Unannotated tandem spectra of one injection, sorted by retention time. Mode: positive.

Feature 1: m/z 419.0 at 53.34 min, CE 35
strong (>30%): 401.1 330.0
medium (5-30%): 400.3 403.1 329.0 324.3 325.2 331.2 377.4 328.1 399.4 374.8
weak (<5%): 346.8 360.0 359.1 373.2 347.6

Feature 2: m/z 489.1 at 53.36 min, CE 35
strong (>30%): 401.0
medium (5-30%): 471.0 470.4 395.0 418.4 469.1 375.0
weak (<5%): 430.1

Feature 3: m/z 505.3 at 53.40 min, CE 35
strong (>30%): 487.0 283.2 281.1 282.2 417.1
medium (5-30%): 446.0 447.3 411.0 488.2 489.1 459.3 371.4 341.2 463.9 484.8 467.2 469.4 444.9 430.3 390.8 331.4 415.3 221.1 449.3 461.1 369.2 477.9 471.7 468.6 389.4 343.1 460.2 473.1 462.1 411.9 429.4

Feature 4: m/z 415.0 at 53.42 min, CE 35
strong (>30%): 327.0
medium (5-30%): 344.7 397.1
weak (<5%): 396.2 321.1

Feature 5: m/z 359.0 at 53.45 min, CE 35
strong (>30%): 340.9
medium (5-30%): 270.1 269.1 327.0 271.1 268.2
weak (<5%): 286.8 358.9 342.3

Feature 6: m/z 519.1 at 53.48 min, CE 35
strong (>30%): 500.7 281.1 502.9 501.4 404.9
medium (5-30%): 459.1 477.9 498.9 460.1 482.9 425.1 424.5 429.2 474.5 422.5 519.4 504.1 367.2 382.0 472.6 414.8 389.2 382.9 499.8 333.2 479.2 473.3
weak (<5%): 447.4 511.4 454.4 409.5 493.2 445.3 385.0 449.9 442.2

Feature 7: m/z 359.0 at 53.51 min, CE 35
strong (>30%): 341.0
medium (5-30%): 270.1 269.1 327.0 268.2 358.8 271.1
weak (<5%): 286.2 288.0

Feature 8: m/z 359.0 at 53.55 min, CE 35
strong (>30%): 341.0
medium (5-30%): 270.1 269.0 327.0 317.9 271.2 268.0
weak (<5%): 358.9 288.0 287.0

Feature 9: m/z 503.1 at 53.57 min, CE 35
strong (>30%): 281.0 415.1
medium (5-30%): 485.2 341.1 298.6 221.1 484.4
weak (<5%): 265.1 483.0

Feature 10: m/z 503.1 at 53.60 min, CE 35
strong (>30%): 281.0 415.2
medium (5-30%): 485.1 341.2 298.7 221.1 484.3
weak (<5%): 442.9

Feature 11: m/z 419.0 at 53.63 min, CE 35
strong (>30%): 401.1
medium (5-30%): 400.3 403.1 330.0 329.0 324.0 327.9 347.7 331.0 325.1 419.1 360.0 376.1 375.2 373.2
weak (<5%): 377.9 305.1 402.1 399.3 359.1

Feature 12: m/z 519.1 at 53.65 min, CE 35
strong (>30%): 501.1 281.2 460.0 503.0 500.3 478.0
medium (5-30%): 405.0 473.3 425.3 482.9 459.1 498.8 472.0 383.2 424.3 403.9 415.1 501.9 519.3 490.3 371.3 491.3 474.4 443.4 299.1 447.3 477.1 481.1 454.2 475.3 517.5 421.4 242.9 433.5 432.4
weak (<5%): 457.9

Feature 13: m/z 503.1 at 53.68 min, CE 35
strong (>30%): 281.0
medium (5-30%): 415.0 485.1 341.1 484.4 221.1 298.4
weak (<5%): 444.0 265.1

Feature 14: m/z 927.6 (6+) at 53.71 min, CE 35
strong (>30%): 1179.5 1197.2 758.5 1144.5 896.7 909.1 911.5 858.4 1296.9 1131.5 869.2 905.1 1092.7 968.6 1025.2 992.7 1157.8
medium (5-30%): 1008.4 781.4 836.7 780.3 910.0 762.7 705.4 846.9 969.5 704.5 1016.9 810.3 848.6 1015.7 882.2 943.5 1221.0 868.2 1139.2

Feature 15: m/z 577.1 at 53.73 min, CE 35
strong (>30%): 559.0 355.1 415.1
medium (5-30%): 463.1 517.9 281.1 557.0 540.9 513.2 567.8 221.1 517.2 489.0 267.1 483.2 556.1 535.7 491.1 550.9 441.2 515.3 549.5 560.2 522.9 532.5 337.1 538.9 409.1 530.3 533.4 531.3 543.1 568.6 477.2 480.4 510.6

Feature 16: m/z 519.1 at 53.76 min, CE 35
strong (>30%): 501.1 281.1
medium (5-30%): 405.1 500.1 503.2 459.7 482.9 477.9 502.2 519.1 424.6 476.8 474.8 498.8 421.1 473.2 491.1 452.8 455.3 493.4 298.8 404.2 475.6 425.6
weak (<5%): 438.2 336.9 423.3 461.5

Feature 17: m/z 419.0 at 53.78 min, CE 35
strong (>30%): 401.1 403.0
medium (5-30%): 330.0 400.2 329.0 324.2 418.7 331.1 328.2 325.2 390.3 383.3 378.0 402.1 373.2 399.1 377.1 359.2 386.9
weak (<5%): 398.0 347.0 345.1

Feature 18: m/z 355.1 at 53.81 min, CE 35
strong (>30%): 267.0
medium (5-30%): 285.0

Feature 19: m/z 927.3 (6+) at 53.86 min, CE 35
strong (>30%): 968.6 1138.8 882.2 1002.5 858.5 958.0 972.8 758.7 909.3 1015.6 992.7 1009.8 1179.7 762.2 1332.9 1214.5 868.0 819.8 1176.2 1130.1 893.3 915.7 863.3 1144.6 989.6 973.8 1201.5 1328.4 1000.7 1012.1
medium (5-30%): 871.6 1158.0 887.3 911.9 861.4 697.4

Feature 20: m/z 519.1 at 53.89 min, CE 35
strong (>30%): 501.1 281.2 500.3 503.2 460.0
medium (5-30%): 424.8 478.0 499.4 405.2 483.2 502.4 518.9 473.1 404.3 459.1 415.0 498.6 480.5 475.0 476.1 382.8 422.9 482.5 437.0 474.3 455.1 438.1 457.4 490.1 374.3 471.4 456.4 510.6 298.6
weak (<5%): 438.9 391.3

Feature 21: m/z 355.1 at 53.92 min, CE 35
strong (>30%): 267.0
medium (5-30%): 284.9
weak (<5%): 339.2

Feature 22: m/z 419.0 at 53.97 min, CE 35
strong (>30%): 401.1
medium (5-30%): 400.4 330.0 403.1 329.2 331.0 325.1 418.9 324.1 328.2 402.1 399.1 383.3 359.0 377.4 380.7
weak (<5%): 346.9 372.8 347.7

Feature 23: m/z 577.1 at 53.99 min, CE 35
strong (>30%): 559.1 281.1 355.2 558.4 221.2 530.7 517.3 518.0
medium (5-30%): 415.2 483.1 462.9 298.8 513.7 540.4 560.3 549.0 576.9 489.1 536.2 518.9 557.3 267.0 480.8 567.9 441.0 404.3 512.3 423.1 561.3 498.2 532.2 538.8 503.1 541.3 416.2 548.2

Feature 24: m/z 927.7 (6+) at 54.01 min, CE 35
strong (>30%): 909.7 1198.7 968.7 1201.2 1110.6 894.5 836.6 858.5 881.4 848.5 895.8 943.5 780.6 957.5 1144.8 867.5 883.7 812.9 1037.8 1092.5 1177.3 1179.9 908.6 1024.8 1072.6
medium (5-30%): 656.0 863.8 714.6 1053.5 835.7 1164.4 903.9 854.7 519.5 870.2 982.9

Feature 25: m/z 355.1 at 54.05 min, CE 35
strong (>30%): 267.0
medium (5-30%): 284.9
weak (<5%): 339.1

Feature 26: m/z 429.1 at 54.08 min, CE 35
strong (>30%): 341.0
medium (5-30%): 358.7
weak (<5%): 318.9

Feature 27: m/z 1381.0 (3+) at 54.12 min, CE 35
strong (>30%): 1295.5 1353.7 1359.2 999.8 1362.5 1541.8 1615.9 1076.1
medium (5-30%): 1696.2 1098.5 654.1 1245.7 1265.8

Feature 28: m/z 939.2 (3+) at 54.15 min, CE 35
strong (>30%): 1335.8 1074.5 921.1 1236.8 1237.6 585.1 765.3 1069.7 669.4 1452.1 1282.8 1171.0 825.1 1352.9 1091.0 1025.5 1006.4 893.5 535.7 1580.2 526.2 1170.0 668.0 1281.8 1535.8 1168.9 953.5 1126.2 874.7 1364.9 896.9
medium (5-30%): 641.5 1464.0 846.2 903.0 1534.8

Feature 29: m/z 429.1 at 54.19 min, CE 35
strong (>30%): 341.0
medium (5-30%): 358.6 410.9
weak (<5%): 319.1

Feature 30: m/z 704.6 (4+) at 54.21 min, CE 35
strong (>30%): 768.3 824.7 732.9 585.0 874.3 686.2 644.9 535.5 687.2 676.9 641.5 684.9 890.7
medium (5-30%): 960.4 640.6 449.5 590.9 568.3 910.0 667.9 658.4 526.3 765.4 732.3 673.7 897.2 576.0 569.2 841.0 575.2 759.0 571.2 1069.9 857.4 693.7 590.0

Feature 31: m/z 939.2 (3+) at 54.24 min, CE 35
strong (>30%): 1168.8 1074.6 1171.3 1452.0 669.5 893.5 1091.5 1236.7 1237.4 584.9 1069.6 1090.7 921.0 905.4 1281.9 1125.7 826.5 1364.7 921.8 855.7 668.7 641.8 1032.2 765.4 1169.7 491.4 1347.7 894.8 962.4 1070.7 897.6 747.3 910.8 918.3 1006.6 1348.8

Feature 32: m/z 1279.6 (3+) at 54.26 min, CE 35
strong (>30%): 1509.7 1241.0 1215.3 794.9 640.5 1221.8 1260.2 1886.1
medium (5-30%): 1001.8 656.6 1239.5 1376.2 911.8 937.0 1463.1

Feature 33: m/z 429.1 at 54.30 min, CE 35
strong (>30%): 341.0
medium (5-30%): 358.5 319.0 411.2 334.1

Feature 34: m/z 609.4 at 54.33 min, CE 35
strong (>30%): 591.1 495.1 550.1
medium (5-30%): 316.2 563.2 589.0 567.8 592.2 573.0 553.0 590.3 571.5 548.9 531.8 573.8 514.2 463.3 439.4 600.1 524.0 469.3 476.2 551.4 381.3
weak (<5%): 578.0 516.2 401.1 515.1 532.9 564.7 525.1 477.6 527.3 556.8 523.4 560.9

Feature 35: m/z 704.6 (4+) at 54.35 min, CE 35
strong (>30%): 687.3 824.9 768.3 732.5 686.2 641.5 890.8 645.0 535.3 584.8 874.1 590.0
medium (5-30%): 684.5 659.1 874.9 677.2 658.0 526.4 576.3 640.6 571.4 726.7 668.2 673.3 646.0 897.6 857.6 685.5 411.2 619.0 632.8 909.8 627.5 682.9 651.4 591.1

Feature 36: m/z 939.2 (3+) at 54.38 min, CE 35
strong (>30%): 1091.2 1236.9 677.0 669.3 1168.7 1236.3 1169.7 1335.7 1451.9 977.4 1007.8 765.8 1237.7 1336.5 1364.9 897.9 1125.5 1282.8 893.6 526.2 1135.6 1453.1
medium (5-30%): 827.5 1081.9 825.0 914.5 585.2 992.2 962.7 642.1 802.8 747.8 1074.5 636.3 727.0 1171.4

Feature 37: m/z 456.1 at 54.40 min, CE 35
strong (>30%): 438.2
medium (5-30%): 437.5 456.4 397.2 339.2 382.2 420.0 396.5 435.9 412.4 400.1
weak (<5%): 415.1 360.1

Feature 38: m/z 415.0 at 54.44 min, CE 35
strong (>30%): 327.1
medium (5-30%): 344.9 397.3 396.4 399.0

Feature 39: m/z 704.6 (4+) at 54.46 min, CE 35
strong (>30%): 768.2 686.1 824.9 732.7 641.2 676.8 687.2 874.1 590.1
medium (5-30%): 585.1 909.8 645.0 618.9 641.9 890.5 857.5 960.2 685.3 668.5 632.4 500.0 535.5 526.4 874.7 677.5 962.6 960.9 627.4 447.2 897.5 569.2 663.5 723.7 592.2 726.9 961.9

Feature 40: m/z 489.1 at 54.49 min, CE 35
strong (>30%): 401.0
medium (5-30%): 471.2 470.4 430.1 429.2 442.8
weak (<5%): 394.9 374.9

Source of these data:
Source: Homo sapiens
MS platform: Thermo LTQ XL
This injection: material: sweat; treatment: exercise on treadmill; method: gel loaded with 2ug_Protein; fraction: gel slice K; chromatography: Reversed phase; Easy-Spray PepMap 50µm x 150µm, 100Å, 2µm
Title: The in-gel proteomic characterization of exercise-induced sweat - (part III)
